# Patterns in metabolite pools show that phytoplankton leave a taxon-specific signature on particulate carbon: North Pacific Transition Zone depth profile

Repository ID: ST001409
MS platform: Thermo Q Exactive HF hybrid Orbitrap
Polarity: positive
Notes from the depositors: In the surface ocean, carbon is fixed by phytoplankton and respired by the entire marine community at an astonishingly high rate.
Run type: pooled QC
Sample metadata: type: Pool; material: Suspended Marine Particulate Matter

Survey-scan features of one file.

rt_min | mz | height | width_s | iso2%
1.78 | 251.185 | 1.4e5 | 6 | -
1.78 | 370.259 | 4.6e4 | 6 | -
1.78 | 657.255 | 4.6e4 | 34 | -
1.78 | 211.133 | 3.7e4 | 11 | -
1.78 | 174.103 | 3.6e4 | 15 | -
1.78 | 366.210 | 3.1e4 | 9 | -
1.79 | 365.301 | 7.9e4 | 12 | -
1.79 | 197.117 | 7.4e4 | 8 | -
1.79 | 220.133 | 6.5e4 | 12 | -
1.79 | 245.159 | 5.8e4 | 5 | -
1.79 | 274.274 | 5.0e4 | 49 | -
1.79 | 169.122 | 4.2e4 | 11 | -
1.79 | 186.149 | 3.8e4 | 8 | -
1.79 | 209.117 | 3.8e4 | 7 | -
1.79 | 147.055 | 3.6e4 | 71 | -
1.79 | 148.106 | 3.5e4 | 6 | -
1.79 | 247.133 | 3.5e4 | 12 | -
1.79 | 316.285 | 3.4e4 | 10 | -
1.79 | 323.175 | 3.2e4 | 11 | -
1.81 | 279.170 | 2.0e5 | 8 | -
1.81 | 244.154 | 3.4e4 | 6 | -
1.82 | 304.285 | 4.3e4 | 7 | -
1.82 | 108.056 | 3.0e4 | 14 | -
1.84 | 196.170 | 1.8e5 | 7 | -
1.84 | 198.185 | 1.0e5 | 12 | -
1.84 | 73.065 | 5.5e4 | 10 | -
1.84 | 149.117 | 5.0e4 | 8 | -
1.84 | 520.333 | 4.7e4 | 6 | -
1.84 | 149.096 | 4.5e4 | 17 | -
1.84 | 218.139 | 4.4e4 | 6 | -
1.85 | 109.101 | 1.7e5 | 16 | -
1.85 | 476.307 | 1.2e5 | 7 | -
1.85 | 244.133 | 3.7e4 | 12 | -
1.85 | 456.274 | 3.2e4 | 5 | -
1.85 | 309.254 | 3.1e4 | 4 | -
1.85 | 227.128 | 3.0e4 | 7 | -
1.87 | 283.165 | 1.1e5 | 10 | -
1.87 | 345.211 | 3.5e4 | 9 | -
1.87 | 115.050 | 3.1e4 | 5 | -
1.88 | 432.280 | 2.4e5 | 6 | -
1.88 | 184.170 | 8.3e4 | 7 | -
1.88 | 124.043 | 5.0e4 | 10 | -
1.88 | 344.207 | 4.5e4 | 20 | -
1.88 | 141.091 | 4.4e4 | 10 | -
1.88 | 176.118 | 3.9e4 | 26 | -
1.88 | 165.077 | 3.3e4 | 29 | -
1.90 | 193.144 | 1.7e5 | 5 | -
1.90 | 210.170 | 9.9e4 | 5 | -
1.90 | 156.138 | 5.9e4 | 33 | -
1.90 | 295.238 | 4.6e4 | 8 | -
1.90 | 316.223 | 3.9e4 | 12 | -
1.90 | 165.139 | 3.8e4 | 10 | -
1.90 | 382.200 | 3.7e4 | 12 | -
1.90 | 256.263 | 3.6e4 | 22 | -
1.90 | 215.129 | 3.5e4 | 9 | -
1.91 | 188.958 | 2.4e5 | 70 | -
1.91 | 190.957 | 2.3e5 | 32 | -
1.91 | 279.889 | 1.5e5 | 21 | -
1.91 | 277.890 | 1.2e5 | 22 | -
1.91 | 305.243 | 1.1e5 | 6 | -
1.91 | 223.154 | 7.2e4 | 4 | -
1.91 | 221.897 | 6.8e4 | 109 | -
1.91 | 152.128 | 5.7e4 | 4 | -
1.91 | 302.139 | 5.6e4 | 136 | -
1.91 | 317.150 | 5.1e4 | 9 | -
1.91 | 298.165 | 4.8e4 | 32 | -
1.91 | 281.888 | 4.8e4 | 54 | -
1.91 | 400.973 | 3.8e4 | 28 | -
1.91 | 328.203 | 3.2e4 | 8 | -
1.91 | 158.081 | 3.2e4 | 6 | -
1.91 | 415.212 | 3.1e4 | 15 | -
1.91 | 407.280 | 3.1e4 | 14 | -
1.93 | 142.098 | 1.6e5 | 7 | -
1.93 | 213.094 | 1.4e5 | 17 | -
1.93 | 162.091 | 5.5e4 | 13 | -
1.93 | 158.118 | 5.4e4 | 28 | -
1.93 | 342.239 | 4.6e4 | 6 | -
1.93 | 279.019 | 3.2e4 | 14 | -
1.93 | 136.112 | 3.1e4 | 9 | -
1.94 | 191.031 | 2.1e5 | 5 | -
1.94 | 196.133 | 3.5e4 | 9 | -
1.96 | 265.155 | 1.3e5 | 11 | -
1.96 | 327.201 | 9.9e4 | 6 | -
1.96 | 196.144 | 3.5e4 | 23 | -
1.96 | 242.284 | 3.2e4 | 16 | -
1.97 | 263.142 | 1.1e5 | 10 | -
1.97 | 281.222 | 7.7e4 | 9 | -
1.97 | 262.144 | 6.3e4 | 19 | -
1.97 | 89.108 | 3.6e4 | 6 | -
1.97 | 209.128 | 3.3e4 | 12 | -
1.99 | 180.044 | 3.9e4 | 9 | -
1.99 | 100.051 | 3.1e4 | 14 | -
2.00 | 146.063 | 2.1e5 | 5 | -
2.00 | 244.133 | 3.7e4 | 16 | -
2.02 | 143.107 | 1.4e5 | 5 | -
2.02 | 402.137 | 7.5e4 | 6 | -
2.02 | 209.139 | 6.9e4 | 5 | -
2.02 | 462.291 | 5.1e4 | 5 | -
2.02 | 251.985 | 3.9e4 | 28 | -
2.02 | 432.238 | 3.8e4 | 10 | -
